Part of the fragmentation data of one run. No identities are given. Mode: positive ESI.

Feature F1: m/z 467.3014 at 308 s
89.059:125 103.075:999 117.090:578 131.109:120 133.089:166 145.089:159 147.100:194 150.090:130 161.116:267 162.126:117 165.111:111 176.137:121 177.115:460 191.129:111 199.093:125 209.132:115 235.095:113 246.132:112 271.153:156 368.312:122 419.224:121 461.268:155

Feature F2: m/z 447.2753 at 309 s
89.060:118 103.079:148 104.078:154 150.099:113 179.127:127 195.123:121 201.118:112 205.143:213 210.112:103 217.144:111 241.043:113 243.865:111 264.952:107 281.886:134 342.127:134 361.436:105 382.174:104 420.329:105 428.090:133 428.842:118 444.763:107 447.271:999

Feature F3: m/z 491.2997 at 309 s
81.030:83 103.073:86 117.089:113 131.104:97 134.089:86 173.127:103 177.110:115 187.111:80 198.142:96 225.177:107 238.139:95 280.179:88 313.802:83 382.106:80 414.828:114 428.838:82 435.213:118 435.310:105 462.502:81 488.289:95 488.795:172 491.299:999

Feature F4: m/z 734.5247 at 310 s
89.060:92 102.067:122 103.075:115 117.091:196 133.085:137 189.083:107 205.147:102 210.116:94 221.135:121 239.152:92 323.234:85 326.168:96 437.194:97 439.202:83 521.427:92 532.473:153 554.735:88 637.255:101 650.062:92 670.381:84 704.728:100 734.531:999

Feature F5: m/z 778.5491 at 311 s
103.078:111 117.093:364 118.097:214 133.090:273 177.110:175 183.064:107 191.125:177 197.107:137 199.131:215 221.138:154 437.197:137 438.204:142 455.534:214 509.827:113 511.363:103 550.703:160 559.744:129 577.430:176 643.171:132 700.395:125 769.412:117 778.555:999

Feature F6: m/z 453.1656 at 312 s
85.064:55 103.079:59 117.091:79 145.070:60 162.113:53 191.129:120 203.109:59 222.147:49 235.153:58 283.160:54 294.806:61 360.162:73 381.947:71 395.011:78 398.349:49 403.729:59 417.001:56 432.472:59 434.690:58 451.005:60 451.264:50 453.168:999

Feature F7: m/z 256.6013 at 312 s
98.976:164 108.085:236 119.085:413 132.958:167 135.080:657 136.083:220 143.997:223 155.003:236 178.060:461 185.013:440 191.039:233 210.038:212 215.131:239 221.039:209 227.062:281 236.085:999 236.198:352 240.144:228 245.096:652 245.248:342 254.093:506 254.957:220

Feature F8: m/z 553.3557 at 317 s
101.059:224 103.076:999 117.092:555 129.091:293 131.106:208 133.085:352 147.102:526 161.121:212 177.110:348 191.128:166 205.146:125 235.151:105 281.197:110 285.164:115 301.160:96 333.191:89 387.232:93 403.232:116 405.245:103 537.318:98 551.306:93 551.800:101

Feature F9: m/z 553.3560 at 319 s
103.075:999 117.093:472 131.107:221 133.086:528 147.101:504 162.106:81 172.105:135 175.133:175 177.109:143 191.128:239 205.140:189 216.131:80 219.167:111 235.156:172 373.220:111 431.260:108 449.263:79 456.795:105 461.268:76 520.829:128 551.313:105 551.808:247

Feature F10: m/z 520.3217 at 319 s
89.059:42 103.075:55 117.092:232 131.103:28 133.087:55 145.125:36 147.101:56 161.116:73 165.112:39 179.120:35 191.129:80 194.118:29 239.145:37 253.164:29 311.198:27 391.234:37 492.421:30 507.502:142 517.311:69 517.829:75 518.312:63 520.322:999

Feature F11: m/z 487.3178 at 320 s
81.036:38 87.079:30 103.076:158 103.096:36 104.080:31 115.073:29 117.091:115 133.085:66 148.061:28 165.105:36 166.100:30 191.128:52 205.150:68 213.120:30 237.173:29 299.200:29 347.199:30 369.874:35 403.228:34 445.287:35 484.318:37 487.324:999

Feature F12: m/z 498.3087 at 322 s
89.061:42 102.067:43 103.077:129 117.091:137 133.086:86 147.102:96 150.093:41 161.119:100 167.098:44 181.111:46 191.127:106 194.122:39 202.121:48 213.110:43 226.886:46 300.176:38 311.192:41 343.211:69 476.947:44 495.310:93 495.817:47 498.309:999

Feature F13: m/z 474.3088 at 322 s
89.060:144 103.075:781 117.091:999 131.105:198 147.103:628 161.117:263 177.110:349 187.110:192 210.134:143 217.114:150 219.158:138 238.148:179 260.161:152 297.189:189 305.863:138 341.398:167 373.231:173 449.274:159 461.281:143 471.284:214 472.255:172 472.529:187

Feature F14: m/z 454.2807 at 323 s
89.063:78 103.075:263 117.093:62 125.062:67 131.102:117 133.093:66 135.104:101 147.100:71 177.113:56 185.054:60 191.132:98 218.079:65 257.021:60 271.156:70 318.196:60 329.192:80 357.231:94 368.792:65 385.260:72 438.981:88 446.453:89 454.281:999

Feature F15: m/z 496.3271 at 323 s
89.060:489 103.075:999 117.090:393 133.088:302 147.100:768 161.119:154 177.113:402 179.122:160 191.124:506 202.120:127 205.144:183 209.134:199 222.137:135 248.953:135 336.184:125 355.239:123 377.208:129 401.259:142 447.263:198 461.276:145 477.236:134 496.333:151

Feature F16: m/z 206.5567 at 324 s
105.034:999 106.036:135 139.121:65 160.994:94 170.967:80 178.999:157 186.047:96 195.051:51 197.016:208 202.014:80 204.054:33

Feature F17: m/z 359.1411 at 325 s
123.123:54 132.099:88 136.922:78 141.074:79 154.928:61 190.951:319 208.961:108 210.964:75 223.143:51 255.231:79 261.170:123 303.014:51 305.107:66 323.129:171 325.113:56 331.118:50 338.133:52 341.128:999 342.130:135 343.129:125 344.058:61 359.141:916

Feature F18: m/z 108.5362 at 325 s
89.033:110 90.527:240 97.514:334 98.513:999 99.675:50

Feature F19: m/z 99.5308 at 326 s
80.995:999

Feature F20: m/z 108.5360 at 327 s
89.966:432 90.525:55 98.511:999 99.537:562

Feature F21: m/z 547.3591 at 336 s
87.062:351 89.057:479 103.074:661 117.090:999 131.106:699 133.088:270 175.131:406 177.114:338 189.149:308 191.128:467 227.999:265 231.159:406 241.140:305 271.148:265 277.072:278 334.240:260 400.354:340 415.251:293 454.816:333 458.380:265 485.390:275 547.353:346

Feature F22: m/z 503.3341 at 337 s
89.060:252 103.073:999 117.092:660 131.108:327 133.087:558 147.103:316 150.093:539 161.114:428 167.099:240 177.112:329 227.808:255 237.168:227 253.168:219 278.929:208 281.179:209 313.875:198 319.205:249 327.197:198 359.203:214 365.161:206 389.394:239 501.330:239

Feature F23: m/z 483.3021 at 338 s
89.060:162 100.082:104 101.060:209 103.076:388 117.091:468 133.082:167 138.914:90 177.110:119 179.117:169 194.130:90 205.144:114 261.121:89 333.197:108 350.905:90 387.237:136 426.928:111 434.867:93 437.383:120 475.910:92 481.290:344 481.328:147 483.303:999

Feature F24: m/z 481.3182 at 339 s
87.043:141 87.080:150 101.060:189 103.075:437 117.091:999 123.081:165 131.070:151 131.106:137 133.085:416 147.103:150 165.114:166 175.131:183 177.121:163 191.125:209 194.123:166 219.159:140 245.171:187 423.838:156 449.330:137 478.267:137 479.283:536 481.318:237

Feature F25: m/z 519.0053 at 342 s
103.074:80 104.108:390 147.100:99 166.063:84 184.073:999 246.913:99 273.207:110 290.080:127 294.022:83 324.981:83 330.972:91 339.976:87 375.205:94 388.328:99 401.206:152 462.810:96 468.849:111 498.484:205 500.382:89 502.323:220 507.500:370 517.177:151

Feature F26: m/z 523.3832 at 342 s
104.107:256 133.087:151 157.125:154 165.097:127 175.134:125 184.074:513 185.084:116 258.112:136 323.383:132 332.217:130 355.245:139 404.483:135 418.830:134 457.281:126 458.820:145 465.009:129 484.544:121 490.300:150 507.500:151 520.338:999 521.282:132 521.340:498

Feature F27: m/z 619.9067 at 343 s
89.058:208 103.075:417 117.092:937 133.089:302 133.147:140 147.105:358 161.117:157 177.109:365 185.078:131 191.124:161 217.158:191 219.158:258 223.154:127 245.147:127 255.874:148 271.696:130 351.954:209 403.226:195 457.344:164 537.215:143 617.933:237 619.908:999

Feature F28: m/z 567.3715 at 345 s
89.058:290 101.097:206 103.075:877 117.090:883 131.105:395 133.084:194 147.103:403 148.104:192 161.117:999 167.072:194 175.133:347 191.130:183 235.162:448 239.151:261 253.171:224 254.164:187 281.179:192 302.872:222 313.177:204 387.853:204 414.344:215 542.990:249

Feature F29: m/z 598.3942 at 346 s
89.061:583 103.076:739 117.088:999 131.107:483 133.087:518 147.104:235 155.068:255 164.131:243 214.121:240 293.864:225 327.215:260 335.318:218 382.815:228 457.322:240 541.262:260 548.161:270 587.801:233 595.433:293 595.675:333 595.933:218 596.365:283 598.402:628

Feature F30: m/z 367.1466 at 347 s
97.065:197 98.975:165 101.060:123 195.106:126 225.153:256 241.148:329 243.162:262 259.161:150 261.156:151 269.172:366 274.885:162 279.183:192 279.200:136 287.187:194 288.324:150 290.233:135 305.208:362 306.234:165 331.180:156 342.853:126 348.712:165 367.145:999

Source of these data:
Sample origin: Homo sapiens
Mass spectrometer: maXis
This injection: material: facial skin swab; clinical group: healthy; method: C18 reverse phase, ESI positive, maXis; extract: ethanol-water 1:1
Study: Shiseido skin samples
MassIVE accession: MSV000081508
